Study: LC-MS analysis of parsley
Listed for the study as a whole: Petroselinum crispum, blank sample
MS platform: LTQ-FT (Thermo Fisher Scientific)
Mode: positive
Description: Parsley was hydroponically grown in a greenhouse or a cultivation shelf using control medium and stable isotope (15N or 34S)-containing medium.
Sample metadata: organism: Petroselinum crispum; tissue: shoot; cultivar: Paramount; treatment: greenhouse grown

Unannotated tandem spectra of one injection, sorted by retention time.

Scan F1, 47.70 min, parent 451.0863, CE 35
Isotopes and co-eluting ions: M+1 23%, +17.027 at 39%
203.032 999
231.004 31
289.160 23
433.155 32

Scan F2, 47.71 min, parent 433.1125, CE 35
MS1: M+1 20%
271.067 999

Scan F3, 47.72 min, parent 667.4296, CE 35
265.082 29
271.190 117
287.063 88
309.051 29
353.268 22
397.184 23
519.097 51
535.101 91
605.161 27
649.228 999
650.298 145

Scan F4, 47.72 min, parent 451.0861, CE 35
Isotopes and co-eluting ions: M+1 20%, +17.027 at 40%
203.017 999
231.002 33
288.095 21
289.170 26

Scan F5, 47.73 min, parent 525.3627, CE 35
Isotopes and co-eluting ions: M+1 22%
259.220 75
269.084 53
277.214 43
331.258 44
345.247 294
346.271 94
362.919 150
379.226 85
389.316 852
390.343 115
403.489 94
427.251 41
444.512 38
465.262 40
467.392 404
479.185 47
481.152 394
482.922 71
489.089 684
495.281 61
507.119 999
508.086 154

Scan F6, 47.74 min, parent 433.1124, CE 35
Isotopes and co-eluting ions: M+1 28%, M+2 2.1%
271.085 999

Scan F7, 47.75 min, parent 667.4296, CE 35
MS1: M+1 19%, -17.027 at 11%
265.180 26
271.077 83
287.192 52
309.123 33
353.079 33
397.124 22
519.258 33
535.134 52
605.271 28
649.157 999
650.185 107

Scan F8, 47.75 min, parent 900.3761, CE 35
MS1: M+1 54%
261.111 117
275.145 129
286.228 62
312.153 95
330.155 999
390.208 120
422.151 64
464.320 70
465.197 103
491.222 72
507.154 94
535.178 124
580.310 238
604.432 94
606.275 179
716.294 583
719.348 80
758.382 170
785.318 378
813.338 292
882.296 222
883.437 77

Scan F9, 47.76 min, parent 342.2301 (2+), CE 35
103.049 37
116.928 68
147.031 31
161.028 39
288.362 29
292.647 34
296.105 22
297.125 49
314.501 26
324.097 151
325.114 239
333.651 999
467.422 21

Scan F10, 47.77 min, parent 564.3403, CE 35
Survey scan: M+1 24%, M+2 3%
191.013 149
235.108 154
279.070 91
322.914 87
367.040 79
411.046 70
529.022 999

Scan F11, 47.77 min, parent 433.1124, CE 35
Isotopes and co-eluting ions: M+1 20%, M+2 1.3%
271.039 465
272.092 999

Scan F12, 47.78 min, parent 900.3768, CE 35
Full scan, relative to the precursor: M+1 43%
261.165 100
275.135 97
277.160 70
312.117 86
330.159 999
390.139 156
422.208 84
465.207 90
491.295 83
507.229 89
535.093 101
580.185 236
604.322 87
606.214 156
716.235 693
719.370 73
758.498 132
784.839 63
785.458 268
813.318 274
882.343 224
883.411 98

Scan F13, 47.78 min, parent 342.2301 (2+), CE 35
147.097 32
297.282 27
314.378 28
324.375 157
325.292 135
333.688 999

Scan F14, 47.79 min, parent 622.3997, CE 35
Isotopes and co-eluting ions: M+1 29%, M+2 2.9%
177.037 39
220.999 130
237.044 39
265.177 168
283.266 421
308.961 172
323.036 336
327.185 846
353.078 184
367.070 621
371.260 548
396.963 39
411.070 999
455.082 147
465.204 61
561.280 35
564.360 49
578.378 63
586.413 82
587.087 48
604.369 140
605.204 460

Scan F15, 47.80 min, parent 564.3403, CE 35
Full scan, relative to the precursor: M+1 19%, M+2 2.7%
190.932 157
235.045 188
278.866 121
322.950 90
367.038 97
411.042 80
486.872 37
528.348 98
529.014 999

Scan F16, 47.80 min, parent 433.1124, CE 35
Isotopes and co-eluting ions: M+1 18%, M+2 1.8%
271.085 518
272.102 999

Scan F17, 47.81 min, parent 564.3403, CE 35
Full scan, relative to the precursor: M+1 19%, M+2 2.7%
191.039 102
234.999 144
271.063 999
278.929 100
317.171 27
322.966 76
367.020 70
403.115 34
410.944 64
433.084 473
486.849 32
528.408 110
529.054 965
530.069 171

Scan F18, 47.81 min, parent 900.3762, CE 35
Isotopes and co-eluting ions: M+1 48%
260.975 173
275.178 135
312.117 93
330.168 999
331.136 506
390.115 167
465.262 123
580.256 172
581.386 178
605.182 125
606.275 90
607.278 133
716.162 351
717.273 695
759.489 166
785.225 165
786.283 461
813.248 128
814.354 314
882.597 141
883.349 264
884.331 107

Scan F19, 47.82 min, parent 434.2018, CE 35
271.097 440
272.087 999

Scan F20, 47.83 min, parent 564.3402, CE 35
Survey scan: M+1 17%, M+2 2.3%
190.967 100
234.989 142
271.053 491
278.907 79
322.996 59
366.982 66
403.232 23
410.990 55
433.080 239
529.033 999
530.131 137

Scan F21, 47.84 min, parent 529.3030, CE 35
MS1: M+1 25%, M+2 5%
191.066 999
232.943 136
235.136 470
276.957 123
278.913 309
323.055 156
353.083 59
367.021 148
387.206 74
397.377 254
409.044 83
411.112 125
451.411 75
465.226 69
485.328 281
487.228 126
488.236 544
493.431 92
497.403 69
511.309 999
512.096 145
520.675 118

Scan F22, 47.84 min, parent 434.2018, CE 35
271.241 565
272.077 999

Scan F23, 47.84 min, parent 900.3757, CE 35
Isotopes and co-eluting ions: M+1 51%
261.045 225
275.082 145
330.184 999
331.265 554
390.172 145
465.311 145
466.331 137
535.214 115
580.236 224
581.305 242
604.217 124
605.266 148
606.240 134
607.173 141
716.252 428
717.291 796
759.393 190
785.228 157
786.318 479
814.328 333
883.355 330
884.352 119

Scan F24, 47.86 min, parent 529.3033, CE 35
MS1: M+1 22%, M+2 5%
188.974 193
191.051 851
222.963 75
235.027 999
277.075 253
278.818 390
321.087 191
323.139 116
346.256 63
349.235 100
355.084 114
366.204 64
366.932 158
397.145 251
467.432 76
483.143 189
485.207 369
487.001 302
488.073 456
497.528 64
511.317 802
512.386 87

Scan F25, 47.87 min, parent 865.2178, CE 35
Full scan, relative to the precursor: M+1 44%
327.040 145
389.221 99
423.506 175
464.078 107
509.481 90
537.169 144
608.543 83
615.864 111
636.459 112
639.788 112
650.826 153
671.495 89
685.330 317
689.519 621
732.732 282
733.607 111
781.299 125
803.358 110
815.147 281
821.304 219
846.452 377
847.387 999

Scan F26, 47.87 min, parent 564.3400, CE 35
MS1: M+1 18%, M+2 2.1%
190.891 118
191.924 75
193.108 63
235.081 137
236.016 91
237.118 78
270.999 420
272.059 582
278.786 89
279.936 71
281.020 68
323.234 53
324.068 62
367.045 66
368.089 73
411.310 54
433.213 134
434.179 355
487.726 52
529.353 154
530.048 999
531.032 991

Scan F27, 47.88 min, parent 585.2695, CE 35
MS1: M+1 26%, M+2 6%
214.997 24
237.867 26
312.053 28
318.953 85
337.124 48
363.107 49
387.171 28
405.236 34
409.006 76
420.857 82
423.291 55
449.348 999
450.260 29
453.353 26
463.019 39
496.522 35
541.201 134
549.145 37
557.304 34
566.233 66
567.256 362
568.294 91

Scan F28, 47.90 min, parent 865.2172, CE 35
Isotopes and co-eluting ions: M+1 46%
271.078 338
337.193 179
347.191 271
404.012 168
514.083 159
596.381 285
636.652 175
670.675 256
685.477 999
689.002 379
689.656 526
696.422 188
703.299 498
726.808 180
728.256 158
744.819 174
803.618 303
807.691 208
819.760 214
821.365 274
833.513 377
847.514 933

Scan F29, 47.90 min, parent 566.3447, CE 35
190.971 70
191.982 47
193.059 59
234.916 85
236.056 67
237.035 82
271.058 311
272.188 417
278.889 47
280.151 54
281.079 49
323.041 38
324.138 37
325.038 36
367.183 39
369.077 53
411.056 38
413.197 38
433.168 93
434.139 206
530.013 478
531.098 999

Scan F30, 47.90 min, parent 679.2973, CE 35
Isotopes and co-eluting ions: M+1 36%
371.208 27
464.285 50
490.271 46
508.118 34
522.266 999
526.212 26
611.234 47
619.234 29
629.181 104
643.278 388
647.313 344
661.182 222

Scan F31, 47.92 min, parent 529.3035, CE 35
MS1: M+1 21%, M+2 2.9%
190.961 425
191.984 106
235.083 462
236.101 275
265.057 98
276.986 244
279.850 173
322.088 88
323.726 106
338.960 215
346.129 141
359.283 126
362.255 112
387.307 113
397.324 104
439.268 86
442.288 132
480.410 191
484.259 115
489.047 516
512.302 737
513.237 999

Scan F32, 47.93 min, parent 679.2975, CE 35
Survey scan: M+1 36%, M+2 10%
371.195 28
464.261 50
490.184 48
508.332 31
522.215 999
523.290 22
526.142 28
611.307 55
619.180 22
629.234 123
643.241 396
647.333 337
661.167 229

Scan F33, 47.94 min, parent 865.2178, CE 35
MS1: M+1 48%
348.224 128
369.405 105
396.359 124
406.323 138
446.322 157
449.354 103
521.901 201
543.091 145
618.402 160
641.278 116
667.401 205
668.767 326
685.100 125
689.570 416
704.310 388
791.513 96
818.216 159
824.509 100
830.441 131
834.329 255
848.014 999
849.028 182

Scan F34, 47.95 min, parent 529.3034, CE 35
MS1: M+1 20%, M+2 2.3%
190.927 164
191.858 331
235.029 340
236.100 128
265.180 86
280.007 290
308.246 79
323.025 89
339.004 112
359.318 84
368.036 129
393.141 115
456.900 143
470.206 75
483.945 95
486.364 165
487.909 123
489.180 436
495.153 79
507.017 123
512.144 999
513.310 839

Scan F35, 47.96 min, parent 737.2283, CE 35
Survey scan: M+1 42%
271.052 999
433.057 526
575.147 104

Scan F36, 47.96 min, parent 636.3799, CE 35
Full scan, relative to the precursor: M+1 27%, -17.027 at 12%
191.052 74
207.026 30
235.046 200
251.060 27
265.185 44
278.931 185
295.151 27
297.109 39
309.076 30
323.029 217
341.119 26
367.177 169
385.147 34
411.051 137
454.952 93
499.250 63
517.240 67
561.332 31
573.121 168
617.593 65
618.339 425
619.165 999

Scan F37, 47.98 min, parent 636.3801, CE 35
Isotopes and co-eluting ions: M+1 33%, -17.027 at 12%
190.970 83
207.077 48
221.033 32
234.285 29
235.060 186
251.143 31
265.155 25
278.994 221
309.304 27
323.029 247
341.145 30
367.015 224
383.087 41
385.244 35
410.844 110
454.487 25
455.166 58
499.131 44
517.164 79
573.036 176
618.484 384
619.197 999

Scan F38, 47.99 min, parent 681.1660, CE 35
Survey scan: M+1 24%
258.098 21
286.060 83
301.080 999
463.070 236
465.269 23
491.158 33
519.203 33
522.431 197
523.267 492
524.284 62
549.117 30
612.211 30
630.179 84
644.175 294
645.253 45
648.247 217
649.217 55
662.182 190
663.170 42

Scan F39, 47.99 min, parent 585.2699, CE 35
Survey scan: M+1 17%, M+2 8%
405.373 30
449.227 999
450.292 352
461.278 27
524.293 25
542.099 32
567.299 182
568.373 115

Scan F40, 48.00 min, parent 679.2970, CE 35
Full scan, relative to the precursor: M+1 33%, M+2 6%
371.241 30
401.284 22
464.231 64
465.346 23
490.176 54
491.292 26
508.096 44
509.137 22
522.244 999
523.254 424
526.019 25
611.211 41
612.296 29
619.165 32
629.207 98
630.232 74
643.141 350
644.211 220
647.245 444
648.276 230
661.166 209
662.199 144

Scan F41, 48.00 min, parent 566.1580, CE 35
191.034 62
192.055 38
234.891 77
236.070 63
271.105 192
272.195 24
279.132 51
279.989 40
323.014 27
324.011 38
366.292 23
367.134 21
368.028 50
411.964 44
433.088 97
530.027 999
531.066 73

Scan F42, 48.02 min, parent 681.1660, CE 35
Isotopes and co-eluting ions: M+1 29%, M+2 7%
258.145 23
286.138 98
301.117 999
463.105 298
465.362 20
519.196 26
522.390 163
523.218 388
524.204 55
549.223 21
612.208 26
630.284 50
644.194 205
645.233 40
648.175 192
649.291 41
662.157 141
663.214 32

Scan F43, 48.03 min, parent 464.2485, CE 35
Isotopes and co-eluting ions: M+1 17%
261.148 52
284.316 49
296.179 100
300.833 280
302.049 999
311.226 51
314.149 38
344.344 244
376.374 56
378.411 52
384.913 38
391.992 48
407.374 56
417.275 41
419.292 115
428.135 70
436.468 119
440.409 153
446.172 500
447.328 139
449.274 41
456.173 81

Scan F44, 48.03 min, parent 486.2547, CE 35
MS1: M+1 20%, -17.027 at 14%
162.952 45
225.014 48
232.143 57
269.133 80
295.186 49
320.756 559
324.118 75
325.050 72
338.152 51
338.921 999
342.101 58
346.099 64
361.075 53
383.944 71
388.443 63
420.301 60
442.347 106
454.145 55
455.039 97
457.099 62
468.412 810
476.874 204

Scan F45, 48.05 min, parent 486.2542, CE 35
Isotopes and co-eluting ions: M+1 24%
203.878 105
220.161 125
222.179 123
271.969 135
308.216 205
311.089 85
312.038 82
320.751 554
338.900 999
349.701 103
354.318 99
366.127 92
384.156 242
385.403 108
405.135 106
418.866 186
440.362 104
444.178 110
458.443 134
468.222 633
469.249 97
476.718 142

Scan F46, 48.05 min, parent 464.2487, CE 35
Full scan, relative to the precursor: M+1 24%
161.101 103
187.131 103
216.127 64
241.253 94
283.118 40
285.299 56
301.103 551
302.210 999
311.336 113
313.295 51
339.352 57
341.894 34
377.152 85
380.324 60
390.348 90
395.177 44
400.093 72
407.267 80
420.442 54
436.240 40
446.396 135
447.321 129

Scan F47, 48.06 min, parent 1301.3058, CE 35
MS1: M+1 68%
421.058 285
601.250 690
1256.900 999

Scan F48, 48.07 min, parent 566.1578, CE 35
190.919 66
191.951 39
234.922 67
236.047 54
271.084 217
272.165 26
279.074 36
280.077 48
323.104 27
324.088 32
367.075 29
367.994 49
412.154 36
433.034 96
529.956 999
531.093 75

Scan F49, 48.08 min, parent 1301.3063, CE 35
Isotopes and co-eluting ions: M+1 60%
1239.227 999

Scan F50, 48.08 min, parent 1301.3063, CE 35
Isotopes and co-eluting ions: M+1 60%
789.672 645
803.269 999
853.872 884
1008.213 458
1069.061 681
1109.497 682
1126.370 384
1139.141 586

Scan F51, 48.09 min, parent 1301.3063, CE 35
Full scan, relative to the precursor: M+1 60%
542.306 879
731.424 999
1248.158 895
1252.236 686
1280.849 845
1284.570 780

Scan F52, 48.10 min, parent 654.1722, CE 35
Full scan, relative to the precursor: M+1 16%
271.033 417
272.088 688
273.100 404
274.077 210
315.162 27
316.298 25
403.178 47
404.105 58
405.180 90
406.147 68
477.941 28
518.958 75
520.097 390
521.273 693
522.174 999
567.812 21
600.246 34
636.308 38

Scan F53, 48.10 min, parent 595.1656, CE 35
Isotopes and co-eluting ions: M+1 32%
271.325 60
275.263 123
283.100 81
301.210 999
345.421 69
364.308 117
434.258 53
447.101 145
463.006 267
507.274 44
524.279 93
530.935 58
533.411 272
536.267 107
549.385 178
551.179 298
577.130 118
578.199 55
580.280 53

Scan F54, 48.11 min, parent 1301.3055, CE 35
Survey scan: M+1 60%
633.173 762
802.426 548
959.133 999
1257.751 282

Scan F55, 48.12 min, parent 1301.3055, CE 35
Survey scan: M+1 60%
519.903 121
651.141 785
651.904 999
987.756 180
1121.891 64
1150.845 232
1173.602 55
1244.443 141

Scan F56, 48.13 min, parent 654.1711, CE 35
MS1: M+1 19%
271.164 425
272.096 445
273.078 286
274.167 265
315.368 27
404.144 26
405.027 55
406.215 66
519.206 76
520.084 247
521.144 324
522.097 999
567.969 38

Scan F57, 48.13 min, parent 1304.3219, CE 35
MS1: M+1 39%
947.611 989
967.814 999
1084.503 753
1127.679 231

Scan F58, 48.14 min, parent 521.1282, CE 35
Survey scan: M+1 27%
153.027 35
271.064 110
272.020 88
273.034 999
297.089 47
315.139 75
339.134 46
381.125 61
485.030 98
503.086 182

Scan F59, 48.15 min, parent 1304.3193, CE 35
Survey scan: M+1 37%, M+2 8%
834.390 999
874.036 706
1103.175 572
1259.894 926

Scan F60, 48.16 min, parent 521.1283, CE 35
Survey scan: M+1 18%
152.940 33
271.045 104
273.044 999
297.155 38
315.139 76
339.091 39
381.161 57
383.048 21
485.050 146
503.115 119
